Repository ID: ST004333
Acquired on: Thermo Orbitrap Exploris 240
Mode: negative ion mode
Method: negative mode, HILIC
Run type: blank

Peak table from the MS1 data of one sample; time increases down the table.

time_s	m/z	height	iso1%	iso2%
1009	330.871	6.7e3	-	-
1009	532.853	6.4e3	-	-
1009	77.970	6.4e3	-	-
1009	468.936	6.0e3	-	-
1009	237.953	5.7e3	-	-
1009	384.883	5.6e3	-	-
1009	199.983	5.6e3	-	-
1009	371.974	5.4e3	-	-
1009	354.846	4.9e3	-	-
1009	339.915	4.8e3	-	-
1009	448.900	4.5e3	-	-
1011	174.938	8.1e4	-	-
1011	474.812	3.0e4	-	-
1011	256.917	3.0e4	-	-
1011	277.924	2.8e4	-	-
1011	339.887	2.3e4	-	-
1011	372.970	2.1e4	-	-
1011	340.876	2.1e4	-	-
1011	372.857	2.0e4	-	-
1011	435.867	1.5e4	-	-
1011	272.914	1.4e4	-	-
1011	174.942	1.4e4	-	-
1011	362.923	1.3e4	-	-
1011	340.884	1.2e4	-	-
1011	452.824	1.0e4	-	-
1011	437.865	8.6e3	-	-
1011	514.780	7.5e3	-	-
1011	430.868	6.7e3	-	-
1011	353.200	6.3e3	-	-
1011	298.866	6.2e3	-	-
1011	495.843	6.1e3	-	-
1011	478.821	5.8e3	-	-
1011	594.808	5.7e3	-	-
1011	234.906	5.3e3	-	-
1011	176.931	5.0e3	-	-
1012	296.869	7.8e4	-	-
1012	270.925	5.9e4	-	-
1012	350.901	4.6e4	-	-
1012	355.901	4.1e4	-	-
1012	294.880	3.7e4	-	-
1012	337.891	3.3e4	-	-
1012	458.854	3.1e4	-	-
1012	518.820	3.0e4	-	-
1012	78.958	2.4e4	-	-
1012	436.802	2.2e4	-	-
1012	514.841	2.1e4	-	-
1012	382.894	2.0e4	-	-
1012	368.934	1.7e4	-	-
1012	258.921	1.6e4	-	-
1012	540.838	1.6e4	-	-
1012	412.857	1.5e4	-	-
1012	398.854	1.3e4	-	-
1012	417.856	1.0e4	-	-
1012	578.786	9.6e3	-	-
1012	360.948	9.5e3	-	-
1012	576.798	9.2e3	-	-
1012	428.901	8.3e3	-	-
1012	292.915	7.6e3	-	-
1012	293.997	7.5e3	-	-
1012	350.923	7.1e3	-	-
1012	356.836	7.0e3	-	-
1012	193.024	5.8e3	-	-
1012	247.950	5.6e3	-	-
1012	264.160	5.4e3	-	-
1012	460.900	5.2e3	-	-
1012	556.823	5.2e3	-	-
1012	312.972	4.3e3	-	-
1014	315.880	8.4e4	21	-
1014	438.853	8.1e4	10	-
1014	255.913	7.8e4	-	-
1014	392.857	7.8e4	-	-
1014	426.889	7.1e4	-	-
1014	258.950	6.8e4	-	-
1014	276.932	6.1e4	-	-
1014	316.877	5.4e4	-	-
1014	313.891	5.0e4	17	-
1014	176.943	4.8e4	-	-
1014	416.864	4.7e4	18	-
1014	410.868	3.5e4	22	-
1014	302.957	3.3e4	-	-
1014	254.906	2.2e4	-	-
1014	498.820	1.7e4	-	-
1014	360.876	1.6e4	-	-
1014	470.834	1.5e4	-	-
1014	390.959	1.4e4	-	-
1014	496.830	1.4e4	-	-
1014	520.838	1.1e4	-	-
1014	324.927	1.1e4	-	-
1014	351.860	9.9e3	-	-
1014	194.942	9.4e3	-	-
1014	433.879	9.0e3	-	-
1014	454.874	8.9e3	-	-
1014	434.904	8.8e3	-	-
1014	382.923	7.0e3	-	-
1014	311.169	6.6e3	-	-
1014	271.925	6.5e3	-	-
1014	120.017	6.5e3	-	-
1014	80.001	6.4e3	-	-
1014	488.845	5.8e3	-	-
1014	459.875	5.5e3	-	-
1016	175.946	8.0e4	-	-
1016	408.879	6.3e4	22	10
1016	436.864	6.3e4	-	-
1016	336.898	6.0e4	19	-
1016	376.843	2.0e4	-	-
1016	336.927	1.6e4	-	-
1016	377.890	1.4e4	-	-
1016	279.913	1.4e4	-	-
1016	442.861	1.1e4	-	-
1016	415.868	1.1e4	-	-
1016	279.920	1.1e4	-	-
1016	428.886	1.1e4	-	-
1016	398.945	9.4e3	-	-
1016	98.956	8.7e3	-	-
1016	297.869	8.1e3	-	-
1016	416.893	7.7e3	-	-
1016	539.841	7.6e3	-	-
1016	294.971	7.0e3	-	-
1016	457.857	6.9e3	-	-
1016	242.961	6.7e3	-	-
1016	480.809	5.9e3	-	-
1016	72.009	5.3e3	-	-
1016	262.976	5.1e3	-	-
1017	280.910	5.8e4	-	-
1017	235.913	4.9e4	-	-
1017	260.910	3.3e4	-	-
1017	294.993	2.7e4	-	-
1017	434.875	2.7e4	-	-
1017	375.846	2.4e4	-	-
1017	494.842	2.3e4	-	-
1017	348.903	1.8e4	-	-
1017	254.927	1.5e4	-	-
1017	232.902	1.5e4	-	-
1017	396.843	1.3e4	-	-
1017	381.898	1.0e4	-	-
1017	486.856	9.9e3	-	-
1017	476.832	9.4e3	-	-
1017	372.835	9.3e3	-	-
1017	419.853	8.7e3	-	-
1017	252.933	7.8e3	-	-
1017	462.890	7.4e3	-	-
1017	252.932	7.3e3	-	-
1017	258.975	6.9e3	-	-
1017	171.066	6.6e3	-	-
1017	339.880	6.1e3	-	-
1017	109.016	5.9e3	-	-
1017	493.846	5.8e3	-	-
1017	458.912	5.5e3	-	-
1017	379.909	4.9e3	-	-
1019	103.040	8.8e4	-	-
1019	87.009	7.3e4	-	-
1019	120.035	6.5e4	-	-
1019	390.868	4.8e4	-	-
1019	200.943	4.3e4	-	-
1019	83.025	3.6e4	-	-
1019	92.975	1.5e4	-	-
1019	88.004	1.5e4	-	-
1019	174.943	1.3e4	-	-
1019	276.961	1.2e4	-	-
1019	259.914	1.0e4	-	-
1019	199.947	1.0e4	-	-
1019	74.025	8.7e3	-	-
1019	444.850	8.2e3	-	-
1019	150.002	7.8e3	-	-
1019	295.880	7.5e3	-	-
1019	441.864	7.0e3	-	-
1019	398.883	6.4e3	-	-
1019	73.971	6.2e3	-	-
1019	96.973	5.4e3	-	-
1019	116.035	4.7e3	-	-
1020	176.943	4.1e4	-	-
1020	275.935	1.7e4	-	-
1020	372.948	1.2e4	-	-
1020	301.961	1.0e4	-	-
1020	183.102	9.7e3	-	-
1020	292.869	9.5e3	-	-
1020	314.871	9.4e3	-	-
1020	330.880	9.0e3	-	-
1020	173.118	8.8e3	-	-
1020	380.905	8.4e3	-	-
1020	312.982	8.0e3	-	-
1020	165.056	7.6e3	-	-
1020	462.860	7.3e3	-	-
1020	199.134	7.0e3	-	-
1020	406.931	6.1e3	-	-
1020	396.865	6.0e3	-	-
1020	180.037	5.6e3	-	-
1022	253.924	8.8e4	-	-
1022	236.910	3.0e4	-	-
1022	314.886	2.9e4	-	-
1022	300.968	1.3e4	-	-
1022	95.976	1.1e4	-	-
1022	269.941	5.6e3	-	-
1022	241.001	5.4e3	-	-
1022	197.994	4.7e3	-	-
1023	335.902	1.9e4	-	-
1023	227.717	1.3e4	-	-
1023	155.005	1.2e4	-	-
1023	476.857	5.9e3	-	-
1023	264.160	5.6e3	-	-
